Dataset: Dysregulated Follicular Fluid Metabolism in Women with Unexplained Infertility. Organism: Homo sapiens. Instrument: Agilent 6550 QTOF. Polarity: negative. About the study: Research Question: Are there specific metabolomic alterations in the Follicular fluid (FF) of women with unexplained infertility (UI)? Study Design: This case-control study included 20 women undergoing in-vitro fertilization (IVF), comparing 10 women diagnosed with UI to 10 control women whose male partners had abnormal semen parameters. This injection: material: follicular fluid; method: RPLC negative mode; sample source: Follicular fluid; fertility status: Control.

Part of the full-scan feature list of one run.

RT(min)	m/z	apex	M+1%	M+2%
5.22	260.996	4.5e2	-	-
5.22	409.081	4.4e2	-	-
5.22	451.036	4.4e2	-	-
5.24	386.168	1.1e3	-	-
5.24	150.862	9.5e2	-	-
5.24	410.992	7.0e2	-	-
5.24	452.998	6.1e2	-	-
5.24	218.983	5.7e2	-	-
5.24	413.000	5.7e2	-	-
5.24	252.941	5.0e2	-	-
5.24	432.003	4.6e2	-	-
5.24	178.880	4.4e2	-	-
5.24	497.005	3.8e2	-	-
5.24	181.836	3.6e2	-	-
5.24	539.009	3.4e2	-	-
5.24	485.025	3.3e2	-	-
5.25	242.173	1.3e3	-	-
5.25	309.167	1.1e3	-	-
5.25	362.991	9.2e2	-	-
5.25	348.991	7.7e2	-	-
5.25	338.990	7.6e2	-	-
5.25	370.993	7.0e2	-	-
5.25	489.002	5.4e2	-	-
5.25	112.905	5.2e2	-	-
5.25	218.929	4.5e2	-	-
5.25	194.889	3.8e2	-	-
5.25	221.118	3.8e2	-	-
5.27	132.878	2.0e3	-	-
5.27	304.983	1.2e3	-	-
5.27	218.986	8.1e2	-	-
5.27	158.914	6.2e2	-	-
5.27	401.195	6.2e2	-	-
5.27	417.000	5.9e2	-	-
5.27	142.948	5.5e2	-	-
5.27	296.950	5.4e2	-	-
5.27	164.925	4.0e2	-	-
5.27	475.999	2.9e2	-	-
5.27	207.101	2.6e2	-	-
5.29	330.978	1.2e3	-	-
5.29	177.842	9.9e2	-	-
5.29	387.175	9.4e2	-	-
5.29	437.017	9.1e2	-	-
5.29	286.985	8.6e2	-	-
5.29	246.995	7.2e2	-	-
5.29	228.986	7.0e2	-	-
5.29	256.987	6.6e2	-	-
5.29	415.193	6.1e2	-	-
5.29	130.990	6.0e2	-	-
5.29	274.991	5.9e2	-	-
5.29	285.126	4.2e2	-	-
5.29	128.033	4.1e2	-	-
5.29	256.765	3.5e2	-	-
5.30	352.020	1.8e3	-	-
5.30	192.887	8.3e2	-	-
5.30	224.993	8.2e2	-	-
5.30	186.872	7.1e2	-	-
5.30	415.184	6.4e2	-	-
5.30	130.923	6.3e2	-	-
5.30	386.988	6.3e2	-	-
5.30	182.986	5.1e2	-	-
5.30	172.956	3.7e2	-	-
5.30	271.018	3.3e2	-	-
5.30	246.093	2.9e2	-	-
5.32	352.989	1.0e3	-	-
5.32	232.923	5.5e2	-	-
5.32	178.988	5.2e2	-	-
5.32	157.906	5.2e2	-	-
5.32	348.885	4.6e2	-	-
5.36	539.245	1.4e3	47	-
5.36	374.986	9.9e2	-	-
5.36	354.992	9.4e2	-	-
5.36	432.996	7.6e2	-	-
5.36	430.995	7.4e2	-	-
5.36	250.992	6.4e2	-	-
5.36	169.008	6.0e2	-	-
5.36	168.987	5.2e2	-	-
5.36	352.080	4.8e2	-	-
5.39	198.951	2.1e3	-	-
5.39	157.860	1.3e3	-	-
5.39	268.993	8.7e2	-	-
5.39	167.019	8.3e2	-	-
5.39	308.996	8.3e2	-	-
5.39	233.002	6.0e2	-	-
5.39	225.840	5.4e2	-	-
5.39	485.001	5.2e2	-	-
5.39	500.997	4.7e2	-	-
5.39	377.077	3.7e2	-	-
5.41	340.991	1.0e3	-	-
5.41	419.001	7.5e2	-	-
5.41	272.988	7.3e2	-	-
5.41	366.991	7.3e2	-	-
5.41	449.009	6.4e2	-	-
5.41	138.919	6.1e2	-	-
5.41	517.010	4.8e2	-	-
5.41	137.889	4.0e2	-	-
5.41	257.923	3.2e2	-	-
5.43	237.087	1.4e3	-	-
5.43	356.991	1.2e3	-	-
5.43	373.128	7.8e2	-	-
5.43	110.906	5.8e2	-	-
